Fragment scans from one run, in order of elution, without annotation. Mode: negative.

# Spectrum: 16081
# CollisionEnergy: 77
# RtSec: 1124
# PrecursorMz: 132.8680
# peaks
132.8681,100 132.9001,12 133.0145,10
133.0528,9
$$$$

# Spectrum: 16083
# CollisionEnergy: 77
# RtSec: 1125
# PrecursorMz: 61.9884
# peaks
45.9935,7 61.9885,100
$$$$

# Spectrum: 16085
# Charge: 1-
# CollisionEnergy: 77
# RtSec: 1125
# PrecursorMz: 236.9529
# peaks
99.9259,27 100.9338,5 116.9287,100
144.9064,3 162.9166,5
$$$$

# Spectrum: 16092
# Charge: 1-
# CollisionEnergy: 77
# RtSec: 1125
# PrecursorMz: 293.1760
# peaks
71.0140,7 96.9602,5 192.1162,7
193.1609,4 220.1471,53 221.1548,100
221.1823,5 236.1055,70 274.8808,4
293.1790,6
$$$$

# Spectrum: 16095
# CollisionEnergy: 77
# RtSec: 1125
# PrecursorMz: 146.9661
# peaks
45.9935,4 61.9884,100
$$$$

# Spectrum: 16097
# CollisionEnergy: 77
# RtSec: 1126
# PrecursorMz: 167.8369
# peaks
75.9017,8 116.0350,8 132.8680,100
167.8369,11
$$$$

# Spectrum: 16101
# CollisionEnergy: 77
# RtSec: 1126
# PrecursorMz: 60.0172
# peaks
59.9854,2 60.0173,100
$$$$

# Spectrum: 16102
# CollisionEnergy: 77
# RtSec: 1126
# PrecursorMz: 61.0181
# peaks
60.9931,2 61.0182,100
$$$$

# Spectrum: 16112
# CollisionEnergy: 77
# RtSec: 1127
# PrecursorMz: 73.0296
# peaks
42.8161,3 73.0296,100
$$$$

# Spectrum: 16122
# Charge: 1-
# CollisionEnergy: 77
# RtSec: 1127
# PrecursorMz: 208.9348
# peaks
46.9966,84 58.1762,73 58.6471,77
92.7635,83 167.7895,77 175.2199,100
175.2393,79
$$$$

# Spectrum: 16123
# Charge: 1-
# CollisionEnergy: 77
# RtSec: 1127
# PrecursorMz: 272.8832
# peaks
53.6669,9 65.7816,9 99.9259,46
116.4465,9 116.9287,100 272.8849,22
$$$$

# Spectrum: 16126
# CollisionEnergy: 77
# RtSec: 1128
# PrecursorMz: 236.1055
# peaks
116.9292,52 140.8594,46 177.0935,72
192.1166,86 236.1042,100
$$$$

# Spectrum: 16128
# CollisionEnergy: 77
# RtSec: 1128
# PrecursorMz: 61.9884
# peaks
45.9935,7 61.9884,100
$$$$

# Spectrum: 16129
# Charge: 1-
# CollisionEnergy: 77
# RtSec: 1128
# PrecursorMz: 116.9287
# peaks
62.0151,1 73.0296,2 99.9260,30
116.9287,100
$$$$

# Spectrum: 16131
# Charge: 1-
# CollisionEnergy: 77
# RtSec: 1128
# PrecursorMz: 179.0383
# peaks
46.1841,91 46.7838,92 54.5558,99
73.5720,85 94.0061,83 151.7588,100
$$$$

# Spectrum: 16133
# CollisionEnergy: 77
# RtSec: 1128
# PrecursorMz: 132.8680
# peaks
65.0154,7 116.9827,5 132.8681,100
$$$$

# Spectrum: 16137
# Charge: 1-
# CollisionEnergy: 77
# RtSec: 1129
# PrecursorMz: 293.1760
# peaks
71.0141,8 96.9606,4 192.1157,5
220.1471,46 221.1550,100 221.1825,4
236.1056,68 293.1790,7
$$$$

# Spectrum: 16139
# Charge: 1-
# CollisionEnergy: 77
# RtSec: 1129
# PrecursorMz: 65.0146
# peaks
64.0068,2 65.0146,100
$$$$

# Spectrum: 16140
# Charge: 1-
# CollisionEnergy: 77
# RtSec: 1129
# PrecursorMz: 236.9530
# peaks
99.9259,40 100.9341,8 116.9287,100
144.9051,4 178.9128,4 230.9570,4
$$$$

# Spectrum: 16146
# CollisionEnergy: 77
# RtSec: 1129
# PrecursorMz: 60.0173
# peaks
59.9855,2 60.0173,100
$$$$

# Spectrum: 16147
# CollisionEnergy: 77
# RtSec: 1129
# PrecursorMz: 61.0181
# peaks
60.9931,1 61.0182,100
$$$$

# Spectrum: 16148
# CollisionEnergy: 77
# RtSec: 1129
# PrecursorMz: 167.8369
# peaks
54.7922,6 97.7646,7 105.0610,7
130.3645,6 132.8678,100 167.8378,14
$$$$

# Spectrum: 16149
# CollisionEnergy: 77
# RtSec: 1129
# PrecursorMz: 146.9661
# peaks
45.9935,5 53.2026,3 53.6021,3
61.9885,100 66.6461,4 120.0570,3
$$$$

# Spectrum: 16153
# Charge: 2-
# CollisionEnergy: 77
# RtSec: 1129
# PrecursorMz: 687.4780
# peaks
147.7064,33 242.1259,28 253.2180,79
255.2334,100 281.2496,67 289.3139,34
438.0916,31
$$$$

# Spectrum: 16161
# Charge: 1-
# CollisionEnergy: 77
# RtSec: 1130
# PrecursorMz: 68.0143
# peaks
50.0037,61 68.0143,100
$$$$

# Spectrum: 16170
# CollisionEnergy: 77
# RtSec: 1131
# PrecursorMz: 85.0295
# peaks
42.3989,43 85.0296,100
$$$$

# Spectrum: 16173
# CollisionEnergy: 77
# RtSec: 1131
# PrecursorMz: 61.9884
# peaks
45.9935,7 61.9885,100
$$$$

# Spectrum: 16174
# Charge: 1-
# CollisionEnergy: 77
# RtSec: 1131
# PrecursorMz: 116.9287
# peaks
73.0296,1 83.2869,1 99.9259,34
116.9287,100
$$$$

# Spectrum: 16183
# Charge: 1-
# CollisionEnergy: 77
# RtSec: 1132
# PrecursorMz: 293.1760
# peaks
71.0141,5 96.9605,6 192.1163,7
220.1469,51 221.1548,100 236.1058,48
236.1342,4 274.8816,4 293.1801,4
$$$$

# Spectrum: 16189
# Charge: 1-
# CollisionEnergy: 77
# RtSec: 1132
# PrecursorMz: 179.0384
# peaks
46.1388,99 50.7569,98 60.0572,100
$$$$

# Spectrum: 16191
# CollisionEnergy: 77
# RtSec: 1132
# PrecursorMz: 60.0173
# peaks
59.9854,1 60.0173,100
$$$$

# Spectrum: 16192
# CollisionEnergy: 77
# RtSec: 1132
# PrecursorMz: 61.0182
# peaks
51.0227,1 61.0181,100
$$$$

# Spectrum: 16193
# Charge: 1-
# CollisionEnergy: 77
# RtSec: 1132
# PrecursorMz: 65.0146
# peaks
49.9545,1 65.0146,100
$$$$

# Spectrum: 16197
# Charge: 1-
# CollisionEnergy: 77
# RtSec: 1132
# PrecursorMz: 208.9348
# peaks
70.5672,87 80.3323,100
$$$$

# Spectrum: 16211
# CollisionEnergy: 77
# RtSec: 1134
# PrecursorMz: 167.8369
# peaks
42.0668,4 132.8681,100 159.9633,5
167.8364,11
$$$$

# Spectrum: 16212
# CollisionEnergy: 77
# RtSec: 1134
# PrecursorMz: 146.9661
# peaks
61.9885,100 105.0464,4 120.0567,4
$$$$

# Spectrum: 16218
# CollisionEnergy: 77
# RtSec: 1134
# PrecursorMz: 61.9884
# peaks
45.9935,6 61.9885,100
$$$$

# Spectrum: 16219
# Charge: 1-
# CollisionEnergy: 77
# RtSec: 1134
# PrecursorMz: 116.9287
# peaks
90.0098,2 93.1268,1 99.9260,34
116.9287,100
$$$$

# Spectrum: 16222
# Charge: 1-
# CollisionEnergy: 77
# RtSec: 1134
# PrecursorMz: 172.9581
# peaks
45.2459,4 46.6260,4 49.4138,3
51.2749,3 52.3358,3 74.3596,4
76.2614,3 76.9701,23 154.9476,100
172.9580,4
$$$$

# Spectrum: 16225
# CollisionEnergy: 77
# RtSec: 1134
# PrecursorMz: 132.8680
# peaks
65.0147,26 106.0414,15 115.0042,9
132.8682,100
$$$$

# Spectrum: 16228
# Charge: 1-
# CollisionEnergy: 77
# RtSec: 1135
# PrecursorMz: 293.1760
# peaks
71.0142,7 79.9576,4 96.9603,5
192.1161,8 220.1470,58 221.1548,100
221.1824,4 236.1055,63 236.1340,4
274.8814,5 293.1801,4
$$$$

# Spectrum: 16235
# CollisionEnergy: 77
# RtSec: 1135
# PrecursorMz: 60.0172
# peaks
59.9854,1 60.0173,100
$$$$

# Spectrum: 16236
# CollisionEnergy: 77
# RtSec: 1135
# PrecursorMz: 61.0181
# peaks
60.9933,1 61.0182,100
$$$$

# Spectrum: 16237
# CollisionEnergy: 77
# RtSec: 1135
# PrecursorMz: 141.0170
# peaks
59.0139,100
$$$$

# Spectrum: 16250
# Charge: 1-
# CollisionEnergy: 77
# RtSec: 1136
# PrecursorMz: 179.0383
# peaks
44.7537,90 47.5827,84 67.2364,100
$$$$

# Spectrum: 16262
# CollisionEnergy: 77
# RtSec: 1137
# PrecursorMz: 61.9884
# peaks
45.9935,7 61.9884,100
$$$$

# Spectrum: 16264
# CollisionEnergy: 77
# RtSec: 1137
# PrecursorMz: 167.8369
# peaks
40.8417,7 46.5129,7 54.6861,9
64.9176,7 71.2499,8 76.8374,8
79.4131,8 119.4636,7 132.8682,100
167.8373,10
$$$$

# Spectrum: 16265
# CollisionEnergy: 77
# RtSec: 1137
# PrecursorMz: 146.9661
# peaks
45.9936,4 61.9885,100 64.3023,3
$$$$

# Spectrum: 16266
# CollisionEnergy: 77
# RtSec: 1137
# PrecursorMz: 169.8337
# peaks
132.8682,31 134.8657,100 161.9934,7
169.8343,15
$$$$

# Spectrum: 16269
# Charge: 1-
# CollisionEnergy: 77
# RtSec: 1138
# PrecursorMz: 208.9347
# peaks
83.6150,100 126.6599,92
$$$$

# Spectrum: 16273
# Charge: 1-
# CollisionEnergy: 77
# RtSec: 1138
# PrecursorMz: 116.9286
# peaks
90.0100,2 99.9259,38 116.9287,100
$$$$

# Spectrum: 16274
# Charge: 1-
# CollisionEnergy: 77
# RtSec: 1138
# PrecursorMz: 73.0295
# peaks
73.0296,100
$$$$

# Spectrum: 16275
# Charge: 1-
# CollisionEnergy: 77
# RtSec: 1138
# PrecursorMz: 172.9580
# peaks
66.0809,4 76.9703,24 136.9375,4
154.9477,100 172.9587,4
$$$$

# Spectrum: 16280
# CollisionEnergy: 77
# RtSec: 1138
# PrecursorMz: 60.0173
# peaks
59.9855,2 60.0173,100
$$$$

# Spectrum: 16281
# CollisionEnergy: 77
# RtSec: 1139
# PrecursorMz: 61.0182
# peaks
60.9934,1 61.0182,100
$$$$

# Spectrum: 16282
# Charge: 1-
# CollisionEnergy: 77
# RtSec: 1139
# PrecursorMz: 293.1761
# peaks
71.0140,6 96.9606,3 192.1161,7
193.1608,3 220.1470,52 221.1549,100
236.1056,71 274.8824,5 293.1790,8
$$$$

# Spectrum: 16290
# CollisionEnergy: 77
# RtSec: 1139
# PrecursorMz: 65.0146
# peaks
64.0068,2 65.0146,100
$$$$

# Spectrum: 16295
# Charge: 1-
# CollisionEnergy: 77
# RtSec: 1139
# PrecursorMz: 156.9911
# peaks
59.0139,100 101.9421,23 130.0415,27
$$$$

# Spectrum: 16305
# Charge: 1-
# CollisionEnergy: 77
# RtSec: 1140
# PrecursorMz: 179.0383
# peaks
49.4031,100 63.6674,85 127.9648,90
133.3130,89 146.6484,94
$$$$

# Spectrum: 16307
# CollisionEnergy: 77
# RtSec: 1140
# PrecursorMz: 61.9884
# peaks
45.9935,7 61.9884,100
$$$$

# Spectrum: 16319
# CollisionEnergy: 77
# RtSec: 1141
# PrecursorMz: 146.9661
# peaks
45.9934,4 61.9884,100 62.9623,4
$$$$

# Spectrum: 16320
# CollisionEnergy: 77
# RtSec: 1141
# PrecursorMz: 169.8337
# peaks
99.0777,10 132.8685,33 134.8655,100
169.8348,17
$$$$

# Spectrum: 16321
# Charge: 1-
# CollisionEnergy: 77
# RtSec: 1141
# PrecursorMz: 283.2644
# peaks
203.8401,7 283.2647,100
$$$$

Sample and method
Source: Escherichia coli
Acquired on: Thermo Orbitrap Exploris 240
This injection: strain: clinical isolate; dose: 4x MIC; material: bacterial cell pellet; time: 0 h
Study: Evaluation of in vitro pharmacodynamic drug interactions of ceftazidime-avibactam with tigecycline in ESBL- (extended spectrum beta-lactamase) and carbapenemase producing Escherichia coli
